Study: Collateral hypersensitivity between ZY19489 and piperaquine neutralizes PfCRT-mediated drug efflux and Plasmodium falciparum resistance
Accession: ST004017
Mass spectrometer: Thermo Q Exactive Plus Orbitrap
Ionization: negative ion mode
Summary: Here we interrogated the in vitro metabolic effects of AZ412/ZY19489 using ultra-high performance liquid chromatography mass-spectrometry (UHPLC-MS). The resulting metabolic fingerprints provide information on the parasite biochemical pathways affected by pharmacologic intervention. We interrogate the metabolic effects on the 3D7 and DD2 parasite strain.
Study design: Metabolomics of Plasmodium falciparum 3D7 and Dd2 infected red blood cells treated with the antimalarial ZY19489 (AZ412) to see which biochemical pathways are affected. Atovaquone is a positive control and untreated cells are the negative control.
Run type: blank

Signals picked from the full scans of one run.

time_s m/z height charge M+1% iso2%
12 87.045 2.4e6 - - -
17 87.045 3.1e6 - - -
17 141.017 1.1e6 - - -
17 141.092 8.0e5 - - -
24 87.045 2.9e6 - - -
29 157.124 1.2e6 - - -
33 87.045 3.1e6 - - -
39 87.045 2.5e6 - - -
44 87.045 2.9e6 - - -
45 87.045 2.8e6 - - -
49 141.092 7.5e5 - - -
49 159.103 1.3e6 - - -
51 87.045 2.8e6 - - -
51 141.017 1.2e6 - - -
52 87.045 3.1e6 - - -
53 217.003 1.5e6 1 7 1
54 141.017 5.0e6 - - -
57 141.017 7.8e6 1 4 1
57 223.021 8.2e5 1 7 -
64 87.045 3.2e6 - - -
65 250.167 5.3e5 1 13 -
70 87.045 2.7e6 - - -
71 156.103 8.4e5 - - -
74 157.087 6.0e5 - - -
78 87.045 2.9e6 - - -
78 159.103 1.3e6 - - -
78 155.072 5.5e5 - - -
81 87.045 2.7e6 - - -
83 217.049 6.5e5 1 7 33
83 181.072 7.9e7 1 0 1
83 241.093 7.3e6 1 10 2
83 227.078 2.0e6 - - -
83 371.138 2.0e6 1 14 2
84 182.075 5.4e6 1 18 1
84 363.152 2.4e6 1 15 2
84 370.141 5.5e5 - - -
84 156.103 7.6e5 - - -
84 157.087 5.7e5 - - -
85 181.068 5.8e5 - - -
86 87.045 2.3e6 - - -
86 183.076 7.9e5 - - -
87 87.045 2.5e6 - - -
88 183.076 5.4e5 - - -
91 87.045 2.6e6 - - -
93 87.045 3.1e6 1 5 -
99 195.088 1.5e6 1 7 1
100 163.062 1.6e6 1 7 1
101 87.045 2.8e6 - - -
101 223.083 1.3e6 1 10 1
102 87.045 2.8e6 - - -
103 156.103 8.0e5 - - -
111 87.045 3.0e6 - - -
114 159.103 1.3e6 - - -
123 87.045 2.1e6 - - -
124 157.124 1.3e6 - - -
146 87.045 2.5e6 - - -
151 87.045 2.3e6 - - -
153 159.103 1.2e6 - - -
160 87.045 2.5e6 - - -
166 157.124 1.3e6 - - -
172 87.045 2.6e6 - - -
176 87.045 2.8e6 - - -
178 87.045 2.2e6 - - -
178 157.124 1.5e6 - - -
190 87.045 2.5e6 - - -
195 87.045 2.7e6 - - -
202 87.045 2.1e6 - - -
248 137.041 1.1e6 - - -
256 157.124 1.3e6 - - -
258 116.929 5.3e5 - - -
258 141.017 1.1e6 - - -
265 87.045 2.1e6 - - -
268 87.045 2.5e6 - - -
273 87.045 2.0e6 - - -
278 87.045 2.0e6 - - -
281 87.045 1.9e6 - - -
288 87.045 1.9e6 - - -
300 87.045 2.2e6 - - -
306 157.124 1.3e6 - - -
327 157.124 1.5e6 - - -
336 171.103 7.6e5 - - -
349 141.017 8.6e5 - - -
364 87.045 2.2e6 - - -
375 87.045 2.0e6 - - -
380 141.017 8.2e5 - - -
382 141.017 8.6e5 - - -
387 87.045 1.6e6 - - -
389 141.017 1.0e6 - - -
395 87.045 1.7e6 - - -
395 141.017 1.2e6 - - -
398 157.124 1.2e6 - - -
404 87.045 1.6e6 - - -
423 141.017 1.7e6 - - -
434 141.017 1.8e6 - - -
437 141.017 1.8e6 - - -
444 155.002 5.9e5 - - -
446 217.003 9.4e5 1 7 1
455 141.017 2.8e6 - - -
455 87.045 1.6e6 - - -
457 159.103 1.4e6 - - -
